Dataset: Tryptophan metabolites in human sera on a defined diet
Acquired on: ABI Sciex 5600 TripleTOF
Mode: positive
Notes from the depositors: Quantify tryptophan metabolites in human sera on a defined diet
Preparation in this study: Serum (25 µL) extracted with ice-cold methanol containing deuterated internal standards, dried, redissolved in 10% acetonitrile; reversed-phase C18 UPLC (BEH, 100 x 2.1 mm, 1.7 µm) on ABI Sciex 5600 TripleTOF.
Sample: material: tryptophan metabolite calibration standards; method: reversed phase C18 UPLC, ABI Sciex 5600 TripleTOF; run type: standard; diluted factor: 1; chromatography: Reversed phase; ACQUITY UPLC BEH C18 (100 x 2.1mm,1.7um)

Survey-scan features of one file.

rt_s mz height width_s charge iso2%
1145 85.001 1.3e2 53 - -
1145 241.138 1.3e2 21 - -
1145 253.210 1.1e2 53 - -
1145 51.013 1.1e2 14 - -
1145 309.243 1.1e2 34 - -
1145 293.243 1.1e2 18 - -
1145 197.140 1.1e2 57 - -
1145 181.104 1.0e2 21 - -
1145 337.146 1.0e2 23 - -
1145 327.118 9.0e1 14 - -
1145 220.961 8.8e1 21 - -
1145 172.118 8.7e1 41 - -
1145 99.052 8.6e1 12 - -
1145 109.075 8.3e1 16 - -
1145 111.091 8.3e1 34 - -
1145 127.973 8.1e1 18 - -
1145 74.065 7.8e1 57 - -
1145 81.076 7.3e1 64 - -
1145 64.010 6.1e1 25 - -
1148 140.083 2.1e2 67 - -
1148 184.906 2.1e2 23 - -
1148 226.206 1.9e2 30 - -
1148 371.361 1.9e2 28 - -
1148 187.080 1.8e2 67 - -
1148 220.206 1.8e2 85 - -
1148 245.108 1.8e2 25 - -
1148 273.202 1.7e2 12 - -
1148 171.098 1.7e2 41 - -
1148 156.906 1.6e2 16 - -
1148 267.154 1.6e2 16 - -
1148 275.196 1.5e2 41 - -
1148 81.527 1.5e2 16 - -
1148 372.151 1.4e2 46 - -
1148 255.262 1.4e2 18 - -
1148 355.117 1.4e2 30 - -
1148 288.958 1.3e2 11 - -
1148 133.113 1.3e2 32 - -
1148 309.169 1.3e2 48 - -
1148 128.032 1.3e2 25 - -
1148 271.148 1.2e2 18 - -
1148 185.006 1.2e2 28 - -
1148 139.089 1.1e2 14 - -
1148 239.175 1.1e2 21 - -
1148 178.143 1.1e2 32 - -
1148 223.121 1.1e2 16 - -
1148 201.096 1.0e2 21 - -
1148 207.127 1.0e2 14 - -
1148 143.005 1.0e2 16 - -
1148 113.045 9.9e1 74 - -
1148 141.998 9.7e1 12 - -
1148 123.093 9.2e1 57 - -
1148 123.055 8.2e1 28 - -
1148 249.176 8.1e1 16 - -
1148 115.018 7.5e1 21 - -
1148 107.095 6.8e1 48 - -
1148 111.020 6.8e1 21 - -
1148 105.080 6.5e1 16 - -
1148 112.058 6.2e1 21 - -
1148 92.021 5.1e1 23 - -
1150 128.972 2.0e2 21 - -
1150 98.000 1.6e2 23 - -
1150 191.045 1.1e2 28 - -
1150 121.979 8.4e1 25 - -
1150 198.098 7.6e1 16 - -
1150 183.120 6.8e1 16 - -
1150 88.960 6.3e1 46 - -
1150 232.917 6.0e1 21 - -
1157 139.125 2.2e2 34 - -
1157 193.180 1.2e2 62 - -
1157 151.126 1.2e2 46 - -
1157 86.104 8.2e1 30 - -
1159 218.135 9.8e1 23 - -
1159 135.057 7.1e1 46 - -
1159 112.060 5.9e1 14 - -
1159 221.142 5.7e1 23 - -
1159 71.055 3.8e1 16 - -
1164 102.963 1.0e2 62 - -
1164 137.072 9.7e1 9 - -
1164 109.973 9.2e1 18 - -
1164 237.893 8.1e1 28 - -
1164 67.939 5.2e1 18 - -
1166 211.128 1.4e2 23 - -
1168 57.938 8.4e1 25 - -
1168 275.196 6.6e1 18 - -
1168 83.056 6.0e1 32 - -
1171 188.076 1.6e2 18 - -
1171 137.978 1.4e2 37 - -
1171 130.099 9.0e1 16 - -
1171 125.072 4.9e1 18 - -
1171 183.125 4.8e1 18 - -
1173 62.986 5.0e1 18 - -
1173 60.084 4.1e1 16 - -
1175 372.149 1.9e2 18 - -
1175 192.967 1.4e2 23 - -
1175 268.138 1.4e2 18 - -
1175 127.972 1.4e2 18 - -
1175 197.938 1.4e2 21 - -
1175 166.916 8.5e1 23 - -
1175 119.967 8.3e1 23 - -
1178 125.977 2.0e2 34 - -
